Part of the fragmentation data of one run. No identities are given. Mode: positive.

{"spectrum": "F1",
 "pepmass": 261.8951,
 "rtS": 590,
 "mass_to_charge": [243.891, 188.126, 187.960, 200.016, 251.968, 219.980],
 "y": [1000, 446, 347, 287, 255, 187]}

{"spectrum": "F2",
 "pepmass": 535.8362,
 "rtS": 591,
 "mass_to_charge": [489.806, 487.807, 363.786, 408.789, 318.794, 426.798, 471.788, 274.800, 228.125, 494.812, 307.801, 492.824, 299.304, 406.784, 381.795, 469.817, 361.790, 95.084, 453.773, 172.860, 282.261, 193.155, 82.952, 336.797, 282.284, 320.969, 256.267, 319.795],
 "y": [1000, 760, 606, 569, 537, 455, 385, 347, 303, 292, 280, 280, 272, 261, 255, 229, 213, 204, 198, 189, 179, 177, 168, 160, 151, 147, 145, 143]}

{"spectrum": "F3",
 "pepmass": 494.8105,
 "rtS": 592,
 "mass_to_charge": [489.804, 471.787, 363.784, 274.799, 455.005, 318.794, 452.246, 326.810, 397.813, 316.791, 319.787, 206.120, 400.940, 308.918, 395.803, 255.194, 452.081, 381.814, 409.788, 469.782, 319.811, 477.496, 447.761, 490.806, 408.777, 359.825, 251.808, 141.069],
 "y": [1000, 421, 386, 379, 349, 287, 249, 244, 237, 219, 209, 202, 194, 190, 185, 172, 172, 167, 157, 155, 152, 152, 150, 150, 147, 137, 130, 127]}

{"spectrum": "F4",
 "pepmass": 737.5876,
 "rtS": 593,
 "mass_to_charge": [737.592, 569.374, 571.393, 176.134, 691.815, 733.652, 81.031, 541.956, 579.784, 617.740, 201.038, 233.176, 115.077, 299.135, 429.309, 642.805, 412.733, 115.108, 349.267, 371.166, 570.393, 628.898, 734.558, 539.037, 633.585, 717.733, 433.306, 368.937],
 "y": [1000, 69, 64, 62, 58, 58, 58, 54, 54, 53, 53, 51, 50, 50, 50, 48, 47, 46, 43, 43, 43, 41, 38, 37, 34, 33, 32, 31]}

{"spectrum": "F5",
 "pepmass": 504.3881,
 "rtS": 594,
 "mass_to_charge": [504.393, 468.421, 409.381, 354.274, 161.127, 182.139, 135.125, 447.354, 140.065, 124.117, 202.938, 276.232, 278.185, 357.279, 403.955, 441.715, 219.216, 291.247, 407.366, 201.164, 502.439, 312.026, 366.151, 254.122, 447.398, 469.420, 316.275, 420.299],
 "y": [1000, 441, 175, 154, 140, 134, 130, 125, 124, 119, 115, 115, 115, 115, 115, 115, 110, 105, 105, 102, 102, 95, 95, 92, 90, 87, 85, 83]}

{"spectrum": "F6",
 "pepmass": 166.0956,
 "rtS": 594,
 "mass_to_charge": [166.097, 124.088],
 "y": [1000, 197]}

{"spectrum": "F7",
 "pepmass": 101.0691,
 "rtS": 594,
 "mass_to_charge": [101.070, 91.502],
 "y": [1000, 248]}

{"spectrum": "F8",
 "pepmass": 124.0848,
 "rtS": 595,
 "mass_to_charge": [124.085, 115.962, 82.943],
 "y": [1000, 10, 8]}

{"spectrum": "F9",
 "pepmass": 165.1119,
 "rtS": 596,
 "mass_to_charge": [165.111, 148.086, 125.080, 83.060, 82.048, 131.084, 125.105, 96.038, 149.067],
 "y": [1000, 132, 92, 65, 46, 46, 38, 31, 12]}

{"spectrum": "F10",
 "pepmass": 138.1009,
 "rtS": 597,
 "mass_to_charge": [138.100, 124.073, 121.054, 97.076, 121.073, 128.966],
 "y": [1000, 45, 29, 29, 29, 17]}

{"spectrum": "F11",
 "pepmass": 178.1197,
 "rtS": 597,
 "mass_to_charge": [178.122, 119.044, 108.083, 94.063, 162.086, 134.059, 160.078, 136.085],
 "y": [1000, 149, 80, 77, 70, 61, 59, 45]}

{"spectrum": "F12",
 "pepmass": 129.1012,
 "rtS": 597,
 "mass_to_charge": [129.098, 119.974, 87.091, 88.073],
 "y": [1000, 164, 86, 80]}

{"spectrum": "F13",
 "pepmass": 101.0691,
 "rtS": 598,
 "mass_to_charge": [101.069, 89.998, 98.006, 98.964, 92.003, 84.991, 89.001],
 "y": [1000, 96, 39, 36, 31, 30, 26]}

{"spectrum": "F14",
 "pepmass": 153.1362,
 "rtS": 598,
 "mass_to_charge": [153.137, 133.926, 125.985, 85.077, 110.956, 113.962, 128.944, 129.962, 126.974, 109.072, 116.967, 115.962, 140.959, 132.974, 132.957, 117.955],
 "y": [1000, 171, 155, 142, 131, 109, 105, 95, 94, 86, 86, 79, 75, 72, 55, 50]}

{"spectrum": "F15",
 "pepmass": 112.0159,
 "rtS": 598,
 "mass_to_charge": [112.015, 100.012, 109.016, 101.009, 88.002, 89.000, 98.960, 79.000, 98.005, 97.008, 91.005, 92.004, 84.943, 100.959, 97.990],
 "y": [1000, 615, 503, 449, 319, 248, 210, 160, 135, 135, 112, 92, 73, 72, 64]}

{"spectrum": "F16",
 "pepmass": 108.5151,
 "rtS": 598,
 "mass_to_charge": [98.012, 87.003, 89.006, 81.940, 99.945, 78.011, 99.011, 97.035, 104.885, 77.994],
 "y": [1000, 740, 547, 256, 243, 222, 206, 64, 56, 44]}

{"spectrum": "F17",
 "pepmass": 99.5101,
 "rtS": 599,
 "mass_to_charge": [97.008, 88.003, 78.998, 90.005, 88.999, 98.001, 79.994, 90.947, 91.007, 77.998],
 "y": [1000, 965, 903, 550, 534, 429, 390, 247, 233, 166]}

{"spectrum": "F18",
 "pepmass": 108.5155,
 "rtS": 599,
 "mass_to_charge": [87.001, 89.008, 77.995, 98.013, 86.004, 99.949, 96.006, 82.996, 87.970, 100.131],
 "y": [1000, 903, 821, 821, 793, 786, 676, 490, 186, 117]}

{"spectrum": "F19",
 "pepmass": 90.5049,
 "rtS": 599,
 "mass_to_charge": [87.002, 88.003, 77.998, 78.997, 84.992, 88.998],
 "y": [1000, 867, 707, 257, 122, 122]}

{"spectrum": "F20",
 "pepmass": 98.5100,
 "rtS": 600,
 "mass_to_charge": [87.002, 77.996, 88.002, 97.009, 96.009, 82.995, 78.998, 90.008, 86.004, 78.035, 74.934],
 "y": [1000, 436, 321, 315, 207, 132, 98, 81, 62, 58, 38]}

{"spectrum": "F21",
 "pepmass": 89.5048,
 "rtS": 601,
 "mass_to_charge": [87.002, 77.997, 88.001, 83.000, 86.005, 78.996],
 "y": [1000, 339, 128, 72, 62, 44]}

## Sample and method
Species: Homo sapiens
Instrument: maXis
Study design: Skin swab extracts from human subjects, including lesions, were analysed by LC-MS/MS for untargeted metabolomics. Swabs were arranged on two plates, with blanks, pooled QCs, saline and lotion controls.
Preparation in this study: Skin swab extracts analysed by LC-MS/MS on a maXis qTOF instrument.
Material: skin swab extract
Study: skin swabs
MassIVE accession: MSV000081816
